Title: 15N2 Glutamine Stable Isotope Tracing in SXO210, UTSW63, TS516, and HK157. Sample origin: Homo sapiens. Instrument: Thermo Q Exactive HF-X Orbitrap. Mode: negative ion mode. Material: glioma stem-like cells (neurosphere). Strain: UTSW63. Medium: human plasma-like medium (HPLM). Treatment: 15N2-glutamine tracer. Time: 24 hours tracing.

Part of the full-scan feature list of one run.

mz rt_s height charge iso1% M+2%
220.944 585 2.5e5 - - -
344.958 585 9.5e4 - - -
263.012 585 4.3e4 - - -
114.936 586 4.7e4 - - -
135.031 586 4.4e4 - - -
94.963 586 3.8e4 - - -
248.057 586 3.7e4 - - -
109.004 588 5.0e5 - - -
143.991 588 5.4e4 - - -
169.098 588 3.6e4 - - -
220.037 588 3.5e4 - - -
152.986 589 1.0e5 - - -
286.916 589 8.7e4 - - -
94.998 589 3.9e4 - - -
203.022 589 3.4e4 - - -
154.062 589 3.3e4 - - -
176.983 590 4.4e4 - - -
139.975 590 4.4e4 - - -
135.045 590 3.8e4 - - -
175.036 590 3.6e4 - - -
129.030 590 3.2e4 - - -
204.005 591 4.3e4 - - -
338.066 593 8.4e4 - - -
96.977 593 4.4e4 - - -
611.144 595 3.4e5 1 24 -
527.970 595 2.0e5 1 18 -
305.068 595 1.5e5 2 27 -
633.126 595 8.9e4 1 26 -
155.004 595 6.9e4 - - -
649.101 595 4.3e4 - - -
625.935 595 4.2e4 - - -
200.986 595 3.7e4 - - -
238.994 595 3.7e4 - - -
655.109 595 3.6e4 - - -
671.083 595 3.6e4 - - -
209.030 595 3.4e4 - - -
124.999 596 6.1e5 - - -
587.979 596 2.5e5 1 23 15
293.486 596 1.6e5 2 27 -
527.958 596 1.0e5 - - -
565.926 596 8.1e4 - - -
609.960 596 5.0e4 - - -
96.969 597 5.1e5 - - -
263.475 597 3.2e5 2 20 -
146.046 597 1.3e5 - - -
124.007 597 9.1e4 - - -
174.040 597 7.5e4 - - -
384.951 597 4.8e4 - - -
211.931 597 4.6e4 - - -
426.022 598 1.8e5 1 17 -
264.474 598 4.8e4 - - -
162.982 598 3.6e4 - - -
360.011 598 3.6e4 - - -
116.928 599 2.8e5 - - -
543.944 599 1.0e5 - - -
549.952 599 8.8e4 - - -
241.980 599 8.7e4 - - -
549.940 599 5.7e4 - - -
647.916 599 3.4e4 - - -
262.955 602 2.1e5 - - -
137.003 602 1.7e5 - - -
135.031 602 4.0e4 - - -
154.950 602 3.4e4 - - -
211.939 602 3.3e4 - - -
254.961 603 9.2e4 - - -
155.004 603 7.0e4 - - -
141.020 603 4.6e4 - - -
174.962 603 4.2e4 - - -
236.023 603 4.1e4 - - -
101.080 603 3.6e4 - - -
448.989 603 3.3e4 - - -
162.960 604 3.9e4 - - -
384.893 605 4.9e4 - - -
114.936 605 3.9e4 - - -
157.999 606 1.6e5 - - -
142.929 606 9.5e4 - - -
368.976 606 3.6e4 - - -
136.999 607 5.9e5 - - -
232.979 607 2.6e5 - - -
588.075 607 4.6e4 - - -
174.954 609 1.7e5 - - -
223.020 609 9.2e4 - - -
234.921 609 5.6e4 - - -
286.973 610 6.9e4 - - -
236.918 611 1.1e5 - - -
110.940 611 9.3e4 - - -
172.953 611 3.7e4 - - -
426.961 611 3.6e4 - - -
141.013 611 3.6e4 - - -
114.056 611 3.5e4 - - -
246.981 612 2.0e5 - - -
181.000 612 1.2e5 - - -
400.924 612 3.4e4 - - -
124.999 613 6.7e5 - - -
154.947 613 6.6e5 - - -
232.924 613 4.5e5 - - -
235.953 613 1.9e5 - - -
204.970 613 1.6e5 - - -
286.912 613 1.4e5 - - -
220.887 613 1.2e5 - - -
292.891 613 9.6e4 - - -
302.890 613 9.0e4 - - -
233.924 613 7.7e4 - - -
368.919 613 5.5e4 - - -
269.212 613 3.4e4 - - -
194.906 615 6.1e5 - - -
173.957 615 2.9e5 - - -
137.003 615 1.7e5 - - -
313.931 615 8.3e4 - - -
292.946 615 4.6e4 - - -
130.087 615 3.5e4 - - -
116.928 616 4.3e5 - - -
227.913 616 3.5e4 - - -
96.960 618 3.7e5 - - -
173.000 618 4.3e4 - - -
199.134 618 3.8e4 - - -
94.998 618 3.6e4 - - -
156.991 619 6.7e5 - - -
363.021 619 1.7e5 - - -
429.050 619 5.4e4 - - -
378.995 619 4.4e4 - - -
325.065 620 5.6e5 1 9 -
341.039 620 2.1e5 1 18 -
347.047 620 1.8e5 - - -
204.989 620 1.2e5 - - -
445.024 620 9.4e4 - - -
158.009 620 9.3e4 - - -
101.080 620 3.6e4 - - -
164.035 620 3.3e4 - - -
149.009 622 9.0e4 - - -
340.930 622 3.4e4 - - -
102.056 622 3.2e4 - - -
129.038 622 3.2e4 - - -
288.949 623 6.5e5 - - -
96.009 623 2.3e5 - - -
146.046 623 1.7e5 - - -
423.033 623 8.5e4 - - -
226.035 623 8.1e4 - - -
289.949 623 6.6e4 - - -
367.105 623 5.5e4 - - -
445.014 623 5.5e4 - - -
209.976 623 5.5e4 - - -
482.970 623 4.1e4 - - -
113.035 623 4.1e4 - - -
132.995 623 4.0e4 - - -
136.999 624 6.1e5 - - -
261.072 624 5.1e5 - - -
210.972 624 1.6e5 - - -
225.005 624 1.6e5 - - -
287.953 624 1.6e5 - - -
366.926 624 1.4e5 - - -
116.983 624 1.4e5 - - -
247.057 624 9.1e4 - - -
270.939 624 6.9e4 - - -
403.008 624 6.1e4 - - -
460.988 624 4.2e4 - - -
290.946 624 4.2e4 - - -
167.994 624 4.1e4 - - -
88.972 624 4.0e4 - - -
396.865 624 3.8e4 - - -
338.914 624 3.4e4 - - -
96.942 625 4.9e5 - - -
354.061 625 2.4e5 - - -
98.964 625 1.8e5 - - -
96.962 625 1.6e5 - - -
155.004 625 9.2e4 - - -
210.007 625 8.2e4 - - -
224.842 625 7.9e4 - - -
374.824 625 7.0e4 - - -
176.994 625 6.8e4 - - -
96.965 625 6.6e4 - - -
372.970 625 5.8e4 - - -
430.863 625 5.5e4 - - -
339.199 625 5.3e4 - - -
215.067 625 4.3e4 - - -
197.958 625 4.1e4 - - -
101.042 625 4.1e4 - - -
300.891 625 3.6e4 - - -
321.027 625 3.4e4 - - -
118.942 626 6.7e5 - - -
232.883 626 4.6e5 - - -
276.847 626 3.2e5 - - -
270.925 626 3.0e5 - - -
216.919 626 2.8e5 - - -
238.891 626 2.3e5 - - -
260.873 626 2.3e5 - - -
134.916 626 2.0e5 - - -
218.944 626 2.0e5 - - -
298.922 626 1.6e5 - - -
254.865 626 1.6e5 - - -
97.959 626 1.5e5 - - -
292.821 626 1.5e5 - - -
253.914 626 1.4e5 - - -
312.894 626 1.4e5 - - -
254.911 626 1.2e5 - - -
218.905 626 1.2e5 - - -
79.957 626 1.2e5 - - -
374.814 626 1.1e5 - - -
358.850 626 1.1e5 - - -
330.892 626 9.0e4 - - -
175.937 626 8.4e4 - - -
348.902 626 8.1e4 - - -
240.937 626 6.5e4 - - -
256.911 626 6.1e4 - - -
154.918 626 6.0e4 - - -
358.840 626 5.8e4 - - -
342.876 626 5.4e4 - - -
294.993 626 5.2e4 - - -
434.752 626 5.0e4 - - -
217.948 626 4.6e4 - - -
109.942 626 4.6e4 - - -
356.888 626 4.5e4 - - -
360.010 626 4.4e4 - - -
296.921 626 4.1e4 - - -
446.837 626 3.8e4 - - -
196.903 626 3.4e4 - - -
176.900 626 3.4e4 - - -
299.965 626 3.2e4 - - -
315.041 627 6.8e5 1 11 -
135.945 627 6.8e5 - - -
343.994 627 6.1e5 1 11 -
200.945 627 4.4e5 - - -
200.986 627 2.4e5 - - -
137.940 627 2.2e5 - - -
361.007 627 1.6e5 - - -
178.963 627 1.4e5 - - -
282.948 627 1.1e5 - - -
139.007 627 6.6e4 - - -
330.863 627 6.0e4 - - -
139.938 627 4.6e4 - - -
341.999 627 4.2e4 - - -
360.859 627 3.7e4 - - -
323.037 627 3.6e4 - - -
426.997 627 3.3e4 - - -
370.868 627 3.2e4 - - -
191.019 629 3.8e5 - - -
289.067 629 1.1e5 - - -
333.971 629 5.3e4 - - -
203.067 629 5.0e4 - - -
297.153 629 3.9e4 - - -
157.062 629 3.8e4 - - -
174.040 629 3.5e4 - - -
138.970 630 3.9e5 - - -
160.015 630 1.8e5 - - -
119.010 630 5.0e4 - - -
271.057 630 4.7e4 - - -
116.071 630 4.4e4 - - -
94.963 630 3.8e4 - - -
208.934 631 6.3e5 - - -
209.934 631 5.8e4 - - -
141.020 631 4.3e4 - - -
237.124 631 3.5e4 - - -
213.989 632 7.6e4 - - -
288.909 632 6.6e4 - - -
216.036 632 5.5e4 - - -
205.052 632 3.3e4 - - -
235.953 633 1.7e5 - - -
187.026 633 1.4e5 - - -
176.983 634 5.2e4 - - -
136.999 636 6.4e5 1 6 -
116.972 636 1.7e5 - - -
116.928 637 6.6e5 - - -
217.029 637 2.8e5 - - -
137.003 637 2.3e5 - - -
242.051 637 7.1e4 - - -
140.986 637 5.1e4 - - -
153.981 637 4.3e4 - - -
238.910 637 3.9e4 - - -
342.882 637 3.7e4 - - -
278.929 638 7.4e4 - - -
318.864 638 3.6e4 - - -
173.957 639 3.0e5 - - -
174.954 640 2.1e5 - - -
220.887 640 1.2e5 - - -
180.005 640 8.7e4 - - -
181.009 641 3.0e5 - - -
286.916 641 1.0e5 - - -
114.980 641 9.2e4 - - -
286.912 643 1.4e5 - - -
85.999 643 4.0e4 - - -
166.054 644 3.1e5 - - -
286.973 644 8.1e4 - - -
356.898 644 5.5e4 - - -
234.921 644 4.7e4 - - -
538.860 644 4.0e4 - - -
278.986 644 3.5e4 - - -
136.999 645 5.9e5 - - -
232.924 645 5.1e5 - - -
232.979 645 2.7e5 - - -
210.931 645 2.4e5 - - -
340.924 645 1.1e5 - - -
310.902 645 6.9e4 - - -
440.883 645 4.9e4 - - -
378.880 645 4.4e4 - - -
94.998 645 4.2e4 - - -
178.934 645 4.2e4 - - -
233.978 645 3.7e4 - - -
119.947 645 3.2e4 - - -
302.947 646 1.1e5 - - -
254.961 646 9.8e4 - - -
168.985 646 4.4e4 - - -
418.901 646 4.0e4 - - -
119.036 646 3.8e4 - - -
402.994 647 4.8e4 - - -
482.961 649 2.0e5 - - -
328.984 649 8.0e4 - - -
160.949 649 6.8e4 - - -
368.919 649 6.5e4 - - -
156.944 649 5.0e4 - - -
564.951 649 4.7e4 - - -
280.957 649 4.1e4 - - -
87.045 650 6.7e5 - - -
263.012 650 5.2e4 - - -
281.972 650 4.2e4 - - -
141.020 650 4.0e4 - - -
73.018 650 3.9e4 - - -
282.957 650 3.7e4 - - -
526.925 650 3.7e4 - - -
191.019 651 5.1e5 - - -
251.961 651 5.1e4 - - -
504.943 651 4.3e4 - - -
233.924 652 7.0e4 - - -
384.893 652 5.2e4 - - -
174.962 652 4.7e4 - - -
456.857 652 4.1e4 - - -
139.015 652 3.2e4 - - -
137.003 653 3.2e5 - - -
100.985 653 1.5e5 - - -
185.154 653 3.2e4 - - -
270.935 653 3.2e4 - - -
313.931 654 8.2e4 - - -
158.989 654 7.1e4 - - -
172.953 654 3.6e4 - - -
88.048 654 3.2e4 - - -
185.010 656 6.4e5 - - -
141.048 657 4.7e4 - - -
119.059 657 4.3e4 - - -
173.001 657 3.9e4 - - -
294.993 657 3.4e4 - - -
550.861 657 3.2e4 - - -
111.008 658 1.7e5 - - -
481.977 658 3.3e4 - - -
189.040 658 3.3e4 - - -
154.947 659 7.0e5 - - -
155.947 659 7.0e4 - - -
99.009 659 5.2e4 - - -
162.960 659 4.8e4 - - -
119.011 659 4.4e4 - - -
172.915 659 4.4e4 - - -
139.975 659 3.8e4 - - -
273.010 659 3.5e4 - - -
293.891 659 3.5e4 - - -
141.020 660 3.8e4 - - -
173.009 661 2.0e5 - - -
292.946 661 4.7e4 - - -
127.001 661 3.8e4 - - -
96.969 663 4.0e5 - - -
220.944 663 2.7e5 - - -
129.019 663 1.4e5 - - -
85.029 663 7.9e4 - - -
270.942 663 4.0e4 - - -
298.931 663 3.9e4 - - -
313.052 663 3.2e4 - - -
154.947 664 6.5e5 - - -
302.890 664 9.0e4 - - -
260.879 664 3.2e4 - - -
204.913 665 1.0e5 - - -
368.976 665 3.8e4 - - -
246.981 666 2.2e5 - - -
442.935 666 3.4e4 - - -
136.999 668 5.8e5 - - -
193.026 668 4.5e4 - - -
197.010 668 3.6e4 - - -
236.870 670 5.0e5 - - -
160.892 670 2.5e5 - - -
156.894 670 2.0e5 - - -
304.078 670 1.8e5 1 13 -
316.847 670 1.6e5 - - -
164.895 670 1.3e5 - - -
315.848 670 1.2e5 - - -
286.068 670 8.5e4 - - -
326.060 670 5.3e4 - - -
235.871 670 4.5e4 - - -
242.872 671 5.3e5 - - -
162.893 671 4.2e5 - - -
159.894 671 2.5e5 - - -
318.848 671 1.8e5 - - -
161.894 671 1.5e5 - - -
158.893 671 1.4e5 - - -
142.020 671 1.4e5 - - -
312.849 671 1.2e5 - - -
314.847 671 8.1e4 - - -
241.870 671 7.2e4 - - -
317.848 671 6.9e4 - - -
227.021 671 4.1e4 - - -
73.041 671 3.6e4 - - -
141.020 671 3.5e4 - - -
320.850 672 7.0e4 - - -
362.906 673 4.7e4 - - -
143.021 673 4.1e4 - - -
